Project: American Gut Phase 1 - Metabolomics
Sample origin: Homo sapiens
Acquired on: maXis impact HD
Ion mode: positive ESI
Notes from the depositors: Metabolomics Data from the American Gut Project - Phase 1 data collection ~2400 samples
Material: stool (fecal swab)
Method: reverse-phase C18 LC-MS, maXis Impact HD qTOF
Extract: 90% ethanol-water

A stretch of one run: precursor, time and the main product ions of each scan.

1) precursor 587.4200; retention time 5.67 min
 Peak m/z Abundance
===================
 587.4199        17
 570.3932         6
 569.3896        19
 200.1723        13
 199.1685       100
 177.1118         2
 133.0852         4
  89.0594         4

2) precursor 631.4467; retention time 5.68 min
 Peak m/z Abundance
===================
 631.4461        15
 614.4208         3
 613.4169        12
 200.1719        13
 199.1685       100
 177.1114         3
 133.0852         6
  89.0590         4

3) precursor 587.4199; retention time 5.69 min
 Peak m/z Abundance
===================
 587.4208         9
 570.3943         5
 569.3902        13
 200.1722        13
 199.1686       100
 133.0851         5
  89.0589         4

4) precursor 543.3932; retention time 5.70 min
 Peak m/z Abundance
===================
 543.3925         6
 526.3652         4
 525.3643        13
 200.1722        12
 199.1687       100
 133.0851         4
  89.0595         4

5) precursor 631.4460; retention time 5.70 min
 Peak m/z Abundance
===================
 631.4450        15
 614.4205         4
 613.4155        11
 200.1725        14
 199.1688       100
 133.0848         6
  89.0589         5

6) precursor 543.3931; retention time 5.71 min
 Peak m/z Abundance
===================
 543.3920         7
 526.3647         4
 525.3636        16
 200.1723        14
 199.1687       100
 133.0852         3
  89.0587         4

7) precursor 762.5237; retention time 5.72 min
 Peak m/z Abundance
===================
 762.5220       100
 746.5024         5
 745.4979         7
 200.1724        10
 199.1687        96
 177.1105         5
 133.0860         8
  89.0589         7

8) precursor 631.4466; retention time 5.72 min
 Peak m/z Abundance
===================
 631.4447        15
 614.4207         3
 613.4162        11
 201.1738         2
 200.1715        15
 199.1685       100
 133.0863         6
  89.0588         6

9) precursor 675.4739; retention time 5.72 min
 Peak m/z Abundance
===================
 675.4725        20
 658.4477         3
 657.4421         8
 200.1722        14
 199.1687       100
 177.1101         3
 133.0848         7
  89.0593         8

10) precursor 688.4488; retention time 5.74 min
 Peak m/z Abundance
===================
 688.4482        50
 685.0067         5
 671.4229        11
 605.4163         5
 409.1873         5
 363.1964         6
 359.1869        12
 349.1847         7
 257.1856         5
 251.8130         6
 227.1996         8
 200.1684        12
 199.1693       100
 199.1287         6
 177.1125         9
 133.0843        11
 103.0371         8
  89.0580         6

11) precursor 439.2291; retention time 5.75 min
 Peak m/z Abundance
===================
 439.2315       100
 437.2531        20
 437.2137         7
 423.3367         6
 379.2086        19
 377.2253         7
 351.2000         3
 319.1891         8
 241.2190         3
 200.1709         5
 199.1685        70
 195.1178         3
 177.1114         9
 133.0874         4
 121.1001         8
 120.0876         4
  99.1166         3
  89.0628         4

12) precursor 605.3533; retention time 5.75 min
 Peak m/z Abundance
===================
 605.3528       100
 603.3351         9
 602.4051         9
 529.3047         4
 526.3021         6
 416.2802         4
 388.2891         6
 341.3039         4
 256.2560         7
 227.1988         6
 221.1348         4
 199.1721         7
 190.0831        10
 179.0318         4
 177.1119         7
 133.0865         4
 133.0591         4
  89.0542         4

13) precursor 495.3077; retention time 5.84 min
 Peak m/z Abundance
===================
 495.3095        21
 339.2880        16
 322.3294         7
 313.2834        12
 230.0466         7
 229.0434        26
 199.1652         8
 184.0713       100
 174.0359         7
 173.0185        26
 156.0124        11
 155.0084        65
 124.9990         8
 104.1046         7
  98.9817        11
  86.0970        12
  85.0619         6
  83.0840         7

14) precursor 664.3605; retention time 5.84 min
 Peak m/z Abundance
===================
 664.3524        18
 661.4163         9
 609.2861        10
 607.3074         8
 588.3116        14
 587.3076        53
 585.3280         8
 527.2811         9
 525.3040         7
 347.2181        11
 287.2001        26
 228.1837        17
 227.1779       100
 177.1089         9
 171.1129        16
 157.1013        10
 145.0990         9
  95.0836        18

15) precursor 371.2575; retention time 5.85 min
 Peak m/z Abundance
===================
 371.2591       100
 353.2490        12
 352.2501         8
 341.1399         6
 313.2143         5
 311.2231         7
 236.1743         7
 235.1656        19
 216.1513         6
 199.1483         6
 175.1120        11
 173.1298         5
 149.1343         6
 135.1182         8
 134.0683         5
 133.1027         7
 133.0609        16
 119.0866        10

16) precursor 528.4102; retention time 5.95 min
 Peak m/z Abundance
===================
 528.4113       100
 526.2699        47
 525.2675        81
 513.3907         5
 512.3818        23
 511.3840        77
 465.2484        21
 405.2260        10
 372.2310         4
 371.2246        26
 345.2004         6
 339.2957         4
 221.1399        11
 177.1095        18
 134.0867         7
 133.0841        35
  99.1149         4
  89.0589        49

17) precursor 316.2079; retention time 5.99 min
 Peak m/z Abundance
===================
 314.2379        35
 307.7083         8
 303.9205         6
 296.2596         5
 293.2008         5
 286.2524         6
 285.2418        11
 284.2417       100
 284.1473         5
 280.1523         5
 267.2145         8
 261.1030         5
 212.2361        12
 201.1286         7
 128.1071         6
 102.0550        40
  84.0813         6
  84.0420        12

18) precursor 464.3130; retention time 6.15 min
 Peak m/z Abundance
===================
 464.3148       100
 462.3221         9
 461.3183        10
 407.2424        11
 347.2205        11
 327.2950        16
 325.2413         9
 325.2215         8
 310.3090        27
 293.3000        12
 292.2975        68
 266.2319         8
 199.1694         9
 151.1097         9
 133.0875        11
 121.1024        17
 109.0971        10
 107.0890         8

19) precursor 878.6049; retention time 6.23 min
 Peak m/z Abundance
===================
 878.6053        67
 877.0757        26
 876.5737        34
 868.5525         2
 868.0605         2
 861.5792         3
 291.2322         5
 247.2022         5
 228.2036        18
 227.2000       100
 221.1383         4
 177.1119         7
 144.0765         2
 133.0850        18
 131.0712         3
 121.0632         2
  89.0589        13
  87.0432         4

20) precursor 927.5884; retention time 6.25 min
 Peak m/z Abundance
===================
 927.5883       100
 926.0488         2
 925.6417         2
 925.5565         2
 925.4544         1
 924.6410         7
 924.5745         2
 924.0893         2
 923.6351        13
 906.5917         1
 727.4111         1
 229.2055         1
 228.2028        13
 227.1998        28
 177.1106         2
 133.0860         6
  89.0574         1
  87.0427         1

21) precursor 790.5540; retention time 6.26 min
 Peak m/z Abundance
===================
 790.5540        83
 789.0225         8
 788.5240        10
 774.5285         3
 773.5265         7
 228.2035        13
 227.2000       100
 177.1114         5
 133.0850        10
  89.0589         7

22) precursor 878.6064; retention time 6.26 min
 Peak m/z Abundance
===================
 878.6068        57
 877.0755         2
 876.5731         3
 861.5829         3
 228.2029        16
 227.2001       100
 177.1117         4
 133.0843        11
  89.0591         8

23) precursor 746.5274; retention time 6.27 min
 Peak m/z Abundance
===================
 746.5273        85
 744.9976         4
 744.4961         5
 730.5027         3
 729.5015         8
 228.2034        16
 227.2002       100
 177.1109         4
 133.0848         8
  89.0594         8

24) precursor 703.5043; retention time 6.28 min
 Peak m/z Abundance
===================
 703.5044        17
 686.4802         2
 685.4754         7
 228.2035        15
 227.2001       100
 177.1115         3
 133.0849         7
  89.0591         7

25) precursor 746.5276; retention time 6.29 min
 Peak m/z Abundance
===================
 746.5275        82
 744.9959         2
 744.4968         3
 730.5044         3
 729.4995         9
 228.2032        16
 227.2001       100
 177.1114         4
 133.0849         8
  89.0591         8

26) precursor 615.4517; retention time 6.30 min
 Peak m/z Abundance
===================
 615.4500        12
 598.4241         4
 597.4221        11
 228.2033        15
 227.2000       100
 133.0852         6
  89.0591         5

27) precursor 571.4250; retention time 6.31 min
 Peak m/z Abundance
===================
 571.4239         8
 554.3985         4
 553.3954        14
 228.2032        15
 227.2001       100
 133.0855         4
  89.0591         4

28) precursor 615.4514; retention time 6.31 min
 Peak m/z Abundance
===================
 615.4508        17
 598.4250         6
 597.4211        17
 228.2031        15
 227.2000       100
 177.1114         2
 133.0852         6
  89.0592         5

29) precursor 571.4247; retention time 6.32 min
 Peak m/z Abundance
===================
 571.4254         9
 554.3986         4
 553.3952        14
 228.2034        14
 227.2001       100
 133.0853         5
  89.0590         4

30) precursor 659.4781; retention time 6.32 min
 Peak m/z Abundance
===================
 659.4774        15
 642.4525         3
 641.4474         8
 228.2030        15
 227.2000       100
 177.1110         2
 133.0854         6
  89.0591         5

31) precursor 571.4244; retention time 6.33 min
 Peak m/z Abundance
===================
 571.4251        12
 554.3994         6
 553.3951        20
 228.2033        15
 227.1999       100
 177.1113         2
 133.0849         4
  89.0591         3

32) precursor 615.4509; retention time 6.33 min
 Peak m/z Abundance
===================
 615.4518        12
 598.4248         4
 597.4214        12
 228.2037        16
 227.2001       100
 133.0852         5
  89.0592         5

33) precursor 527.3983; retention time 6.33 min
 Peak m/z Abundance
===================
 527.3986         5
 510.3713         4
 509.3685        14
 228.2034        14
 227.1999       100
 133.0856         3
  89.0588         3

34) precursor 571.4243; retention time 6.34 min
 Peak m/z Abundance
===================
 571.4243         9
 554.3969         4
 553.3947        15
 228.2033        15
 227.1999       100
 133.0851         4
  89.0591         4

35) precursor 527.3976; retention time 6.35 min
 Peak m/z Abundance
===================
 527.3975         5
 510.3716         4
 509.3677        15
 228.2032        16
 227.1996       100
 133.0851         4
  89.0588         2

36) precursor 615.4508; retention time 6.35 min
 Peak m/z Abundance
===================
 615.4510        12
 598.4229         4
 597.4210        11
 228.2032        14
 227.2000       100
 133.0848         5
  89.0592         5

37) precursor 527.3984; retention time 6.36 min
 Peak m/z Abundance
===================
 527.3979         5
 510.3728         4
 509.3683        15
 228.2030        16
 227.1999       100
 133.0849         3
  89.0591         3

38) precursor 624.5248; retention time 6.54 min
 Peak m/z Abundance
===================
 622.0289        46
 540.0063         3
 325.2631         2
 324.2584        20
 323.2550       100

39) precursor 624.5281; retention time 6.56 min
 Peak m/z Abundance
===================
 622.0295        61
 540.0031         5
 477.9879         2
 475.9933         2
 325.2625         3
 324.2589        21
 323.2552       100

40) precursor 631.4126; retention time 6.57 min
 Peak m/z Abundance
===================
 631.4108       100
 629.4095        22
 558.3380         6
 557.3289        16
 512.3537        14
 497.3082         9
 495.3376         6
 494.3412        10
 413.2812        16
 395.2741        25
 385.2880        16
 312.2582         6
 311.2560        22
 285.2452        17
 284.2393        80
 257.2244         6
 212.2354        12
 173.1264         8

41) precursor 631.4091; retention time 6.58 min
 Peak m/z Abundance
===================
 631.4113       100
 629.4135        15
 628.8968         5
 557.3335        10
 512.3498         9
 497.3176         7
 494.3433        11
 413.2862        10
 396.2744         5
 395.2715        21
 385.2868        16
 311.2594        11
 285.2437        16
 284.2393        71
 257.2241         6
 219.1341         7
 212.2370         5
 133.0878         5

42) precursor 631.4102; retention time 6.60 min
 Peak m/z Abundance
===================
 631.4114       100
 629.4172        20
 628.8933         5
 557.3344         8
 512.3521        15
 494.3412        11
 413.2835        15
 396.2738         7
 395.2738        21
 385.2862        17
 311.2587         4
 285.2451        13
 284.2412        72
 270.2278         4
 257.2288         5
 219.1347         6
 212.2363         8
  89.0594         4

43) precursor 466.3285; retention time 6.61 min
 Peak m/z Abundance
===================
 466.3296       100
 464.2982        24
 463.3019        37
 448.3223        11
 407.2377        23
 347.2164        14
 345.2420         9
 295.3181        20
 294.3152        67
 247.2465         8
 206.1983        12
 205.1940        23
 165.0884        17
 149.1296         8
 135.1141        14
 133.0805         8
 121.1020        12
  95.0829         9

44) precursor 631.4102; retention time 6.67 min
 Peak m/z Abundance
===================
 631.4106        88
 512.3500        11
 494.3419         9
 414.2856         5
 413.2829        19
 396.2765         6
 395.2732        28
 386.2914         4
 385.2874        18
 286.2404         5
 285.2440        23
 284.2403       100
 268.2633         3
 219.1335         4
 212.2368        12
 201.1227         4
 174.0579         4
 173.1294         3

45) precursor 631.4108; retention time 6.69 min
 Peak m/z Abundance
===================
 631.4105        87
 512.3530        11
 495.3421         4
 494.3397        10
 414.2885         3
 413.2819        16
 396.2740         8
 395.2726        26
 386.2892         4
 385.2879        20
 286.2386         4
 285.2430        20
 284.2402       100
 219.1341         5
 212.2365        10
 201.1239         3
 174.0580         4
 173.1289         4

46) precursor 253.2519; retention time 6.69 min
 Peak m/z Abundance
===================
 253.2530       100
 235.2407        17
 183.1741         3
 171.1725         3
 169.1552         3
 165.1691         3
 142.1289         9
 141.1273        92
 139.1498         3
 137.1339         7
 125.1305         4
 123.1164        17
 111.1146         3
 109.1023         9
  97.1001         9
  95.0844        11
  83.0849         5
  81.0690        17

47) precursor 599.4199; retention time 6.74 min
 Peak m/z Abundance
===================
 599.4178        14
 302.3022         3
 300.2606        23
 299.2569       100
 282.2511         3
 281.2476        13
 263.2362         5
 255.2312         3
 253.2510         5
 245.2269         4
 228.2032        11
 227.2005        61
 141.1261         7
 133.0992         2
  89.0598         3

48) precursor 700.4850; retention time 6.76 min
 Peak m/z Abundance
===================
 700.4851        59
 698.3806        10
 697.4142         7
 697.3712        13
 453.3046         4
 355.2204         6
 343.2890         5
 309.2819        11
 283.2583         6
 228.1991        14
 227.2001       100
 221.1449         6
 177.1142        17
 133.0846        18
 102.0694         6
  89.0601        16
  87.0434        48
  81.0694         5

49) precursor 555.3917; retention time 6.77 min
 Peak m/z Abundance
===================
 555.3920         9
 553.2960        10
 552.8701         2
 509.3694         5
 493.2769         3
 256.2322         3
 255.2308        10
 229.2038         3
 228.2030        14
 227.2005       100
 177.1111         2
 133.0855         4

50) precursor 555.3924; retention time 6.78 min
 Peak m/z Abundance
===================
 555.3923        18
 553.2976         8
 544.3508         2
 509.3693         4
 256.2343         4
 255.2310        10
 228.2046        12
 227.2003       100
 133.0845         3
  89.0591         2

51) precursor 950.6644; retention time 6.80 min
 Peak m/z Abundance
===================
 950.6636        32
 946.6094         3
 933.6286         3
 256.2338        18
 255.2308       100
 177.1141         5
 133.0853        11
 131.0710         3
  89.0593         5

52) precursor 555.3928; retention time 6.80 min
 Peak m/z Abundance
===================
 555.3903        10
 553.3292         3
 509.3658         3
 256.2352         2
 255.2304        11
 228.2036        14
 227.2002       100
 133.0846         2

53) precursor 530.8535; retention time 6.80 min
 Peak m/z Abundance
===================
 530.8543         7
 529.2993        62
 525.2754         3
 522.3299         4
 515.3522         3
 497.7008         3
 458.2786         3
 457.2753        14
 256.2345        19
 255.2313       100
 254.1416         3
 221.1362         4
 188.1031         7
 177.1104         3
 144.0759         5
 133.0827         6
 117.0566         3
  89.0575        16

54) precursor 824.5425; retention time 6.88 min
 Peak m/z Abundance
===================
 824.5437       100
 821.5995         3
 820.5912         6
 596.3389         1
 595.3265         3
 257.2375         3
 256.2350         6
 255.2303         7
 133.0870         1
  89.0596         1

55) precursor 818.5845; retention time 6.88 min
 Peak m/z Abundance
===================
 818.5852        75
 801.5565         6
 256.2348        16
 255.2314       100
 177.1104         4
 133.0850         8
  89.0592         7

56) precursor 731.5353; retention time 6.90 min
 Peak m/z Abundance
===================
 731.5361        31
 714.5110         4
 713.5051        10
 378.2684         2
 377.2648         8
 256.2350        17
 255.2313       100
 177.1115         2
 133.0849         6
  89.0592         6

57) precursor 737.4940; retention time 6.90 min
 Peak m/z Abundance
===================
 737.4943        11
 735.4883       100

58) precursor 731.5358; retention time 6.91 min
 Peak m/z Abundance
===================
 731.5355        19
 714.5082         2
 713.5048         6
 377.2658         9
 256.2349        17
 255.2313       100
 177.1111         2
 133.0852         6
  89.0590         5

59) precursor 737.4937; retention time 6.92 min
 Peak m/z Abundance
===================
 737.4941        11
 735.4871       100

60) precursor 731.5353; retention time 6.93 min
 Peak m/z Abundance
===================
 731.5349        18
 713.5045         6
 377.2663         7
 256.2340        18
 255.2312       100
 177.1125         3
 133.0850         6
  89.0593         5
